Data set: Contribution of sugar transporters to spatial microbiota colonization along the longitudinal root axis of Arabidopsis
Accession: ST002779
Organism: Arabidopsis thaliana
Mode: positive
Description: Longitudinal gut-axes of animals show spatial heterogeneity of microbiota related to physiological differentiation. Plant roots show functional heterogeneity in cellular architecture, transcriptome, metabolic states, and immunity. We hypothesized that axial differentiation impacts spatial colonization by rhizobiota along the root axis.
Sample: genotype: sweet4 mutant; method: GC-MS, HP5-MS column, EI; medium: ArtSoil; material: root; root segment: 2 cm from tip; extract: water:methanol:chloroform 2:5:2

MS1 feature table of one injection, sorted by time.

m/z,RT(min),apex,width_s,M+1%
99.1,9.91,4.2e3,2,-
70.1,9.91,4.1e3,2,-
84.1,9.91,2.9e3,2,-
113.0,9.91,2.8e3,2,-
98.1,9.91,2.6e3,2,-
112.0,9.91,2.4e3,2,-
198.2,9.91,2.0e3,2,-
96.0,9.91,2.0e3,3,-
173.0,9.91,1.8e3,2,-
172.0,9.91,1.6e3,3,-
155.1,9.91,1.3e3,2,-
158.0,9.91,1.1e3,2,-
83.0,9.91,4.8e3,1,-
97.0,9.91,3.4e3,2,-
157.0,9.91,2.8e3,2,-
67.0,9.91,2.2e3,2,-
154.0,9.91,2.2e3,2,-
141.0,9.91,1.6e3,2,-
140.0,9.91,1.1e3,2,-
82.0,9.91,1.1e3,2,-
228.1,9.91,5.3e3,2,22
87.0,9.91,5.1e3,2,-
89.0,9.91,3.7e3,2,-
142.0,9.93,3.0e3,2,-
174.0,9.95,1.5e3,2,-
228.0,9.96,1.6e3,2,-
128.0,9.97,2.6e3,2,-
337.1,9.98,2.8e3,2,30
181.0,9.98,2.7e3,2,22
156.1,9.98,2.6e3,2,-
153.0,9.98,2.1e3,2,-
114.0,9.98,1.6e3,2,-
68.0,9.98,1.3e3,2,-
238.0,9.99,1.4e3,2,-
157.0,9.99,1.3e3,2,-
352.1,9.99,1.2e3,2,38
283.1,9.99,6.0e3,2,24
205.0,9.99,1.8e3,1,-
116.0,9.99,1.7e3,3,-
267.0,9.99,9.5e3,1,24
355.0,9.99,8.4e3,1,37
261.1,9.99,4.0e3,2,29
191.0,9.99,3.5e3,2,-
158.0,9.99,2.7e3,2,-
339.0,9.99,1.4e3,2,-
186.0,9.99,1.3e3,2,-
159.0,9.99,1.2e3,2,-
443.2,9.99,4.8e3,1,36
233.0,9.99,1.3e3,1,22
248.9,9.99,1.2e3,1,-
239.1,10.00,4.7e3,2,-
240.0,10.00,1.5e3,2,-
254.1,10.00,3.7e3,2,25
112.0,10.00,1.3e3,2,-
146.1,10.01,4.2e3,3,-
103.9,10.03,1.4e3,2,-
71.0,10.03,2.7e3,4,-
114.1,10.03,8.4e3,2,-
143.1,10.03,5.7e3,2,19
111.1,10.03,5.6e3,2,-
128.1,10.03,5.3e3,2,-
103.0,10.03,4.3e3,2,-
95.0,10.03,2.6e3,2,-
219.0,10.03,2.1e3,2,-
303.1,10.03,2.0e3,2,29
185.0,10.03,1.8e3,2,-
66.9,10.03,1.7e3,18,-
117.0,10.04,4.3e3,4,-
113.0,10.04,1.5e3,5,-
125.0,10.04,1.3e3,2,-
243.1,10.05,2.6e3,1,-
100.0,10.05,2.4e3,2,-
174.1,10.05,1.4e3,2,-
139.0,10.06,2.4e3,1,-
181.1,10.06,2.0e3,1,-
337.1,10.06,1.5e3,1,28
283.0,10.06,1.4e3,2,-
224.0,10.06,1.4e3,1,-
156.0,10.06,1.4e3,2,-
102.0,10.07,2.6e3,2,-
154.0,10.07,2.2e3,2,-
275.1,10.07,1.7e3,2,-
204.0,10.07,1.3e3,4,-
143.1,10.08,5.4e3,2,-
159.0,10.08,4.0e3,1,-
97.0,10.08,2.9e3,2,-
83.0,10.08,2.1e3,2,-
129.0,10.08,6.9e3,2,-
141.1,10.08,4.1e3,1,-
125.0,10.08,1.9e3,2,-
217.0,10.09,1.3e3,3,-
139.9,10.09,1.4e3,1,-
97.0,10.13,2.5e3,2,-
128.9,10.13,1.9e3,3,-
143.0,10.14,3.4e3,2,-
141.1,10.14,2.2e3,2,-
88.0,10.14,1.8e3,2,-
159.0,10.14,1.2e3,2,-
103.0,10.14,7.6e3,2,-
219.1,10.14,3.7e3,2,-
